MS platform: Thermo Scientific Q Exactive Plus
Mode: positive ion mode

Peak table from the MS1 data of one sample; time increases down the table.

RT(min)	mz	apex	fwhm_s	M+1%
4.65	316.1968	1.1e6	9	14
4.65	170.1541	4.5e5	5	11
4.66	260.0669	9.1e5	4	11
4.66	102.0914	4.4e5	13	-
4.68	218.1391	1.8e6	4	9
4.71	261.1448	7.5e5	4	10
4.73	187.1445	5.2e5	12	9
4.76	496.2136	6.1e5	6	18
4.76	192.0691	5.2e5	5	-
4.78	190.0500	9.6e5	4	11
4.80	337.1395	5.3e5	5	19
4.81	367.1502	1.2e6	5	20
4.82	231.1706	1.3e6	4	9
4.82	258.2179	1.1e6	4	12
4.83	251.1756	5.6e5	4	15
4.86	223.1179	1.5e6	4	10
4.86	240.1444	1.4e6	4	9
4.86	268.1757	1.2e6	4	10
4.87	379.1362	5.5e5	4	-
4.88	229.1186	1.8e6	5	11
4.89	480.2188	2.1e6	4	22
4.89	107.0492	1.2e6	5	6
4.90	246.2179	7.7e5	5	11
4.91	211.1080	2.4e6	4	10
4.92	225.1237	5.9e5	22	-
4.93	393.2231	4.1e6	11	19
4.93	496.1925	5.5e5	4	25
4.95	342.2124	2.6e6	7	15
4.95	279.1441	1.1e6	4	12
4.95	327.0218	9.0e5	4	11
4.97	196.0605	5.1e5	4	-
5.00	386.2283	5.4e5	5	17
5.01	540.2284	4.5e5	3	28
5.04	218.1389	1.6e6	5	9
5.04	305.1571	7.3e5	4	14
5.05	452.2237	7.3e5	3	18
5.06	113.9639	1.1e6	13	-
5.08	210.1126	1.3e6	4	10
5.09	274.0935	1.9e6	4	13
5.09	197.1285	4.6e5	7	-
5.10	201.0083	4.7e5	9	-
5.12	161.1075	1.2e6	4	10
5.13	259.1654	3.4e6	4	12
5.13	342.2124	3.0e6	3	14
5.13	297.1545	2.6e6	3	12
5.13	89.0598	1.2e6	13	4
5.13	360.2228	1.1e6	10	15
5.13	319.1514	4.7e5	3	-
5.13	319.1366	4.5e5	3	-
5.14	265.1549	7.1e5	4	17
5.14	183.1130	4.9e5	6	9
5.17	275.1968	7.6e5	4	12
5.17	295.1290	4.5e5	4	-
5.18	295.1153	4.7e5	4	-
5.20	462.2445	9.1e5	18	26
5.20	225.1196	8.3e5	3	27
5.22	115.0947	3.3e6	52	3
5.24	298.2225	1.3e6	6	13
5.24	328.1602	6.8e5	3	-
5.24	347.2177	6.1e5	5	13
5.25	253.1646	3.4e6	6	11
5.25	270.1912	1.7e6	5	11
5.26	172.0970	4.4e5	4	-
5.28	289.1759	2.6e6	4	12
5.28	247.1079	1.4e6	6	14
5.29	245.1862	2.0e6	4	12
5.29	261.0872	4.5e5	4	14
5.32	113.9639	9.6e5	4	-
5.34	480.2186	1.0e6	3	21
5.34	234.1338	4.5e5	5	13
5.38	457.2180	2.0e6	3	22
5.38	113.9639	1.0e6	3	-
5.41	310.6788	1.3e6	14	35
5.41	221.1651	2.6e6	4	13
5.41	295.1654	4.5e5	4	19
5.42	217.0974	2.6e6	4	13
5.42	144.0809	4.5e5	5	-
5.44	323.1700	5.9e5	4	15
5.45	181.1336	3.9e6	3	11
5.47	223.1542	5.6e5	12	-
5.48	372.2591	3.9e6	6	17
5.48	263.1029	1.2e6	3	15
5.48	298.1498	6.7e5	4	10
5.48	358.1978	4.7e5	12	15
5.49	250.6577	6.2e5	6	23
5.49	349.1832	5.8e5	3	17
5.49	107.0491	5.5e5	6	-
5.50	289.2122	1.2e6	4	14
5.51	404.2490	1.0e6	9	18
5.51	149.0234	5.1e5	646	9
5.52	277.1184	9.4e5	4	18
5.53	339.1916	7.4e5	3	17
5.55	312.2016	2.2e6	4	13
5.55	267.1439	1.9e6	5	12
5.55	239.1490	1.1e6	7	9
5.55	372.1864	6.8e5	11	17
5.59	386.2385	2.0e6	3	17
5.59	341.1808	1.7e6	3	15
5.60	245.1862	2.4e6	4	11
5.60	437.2911	1.8e6	4	26
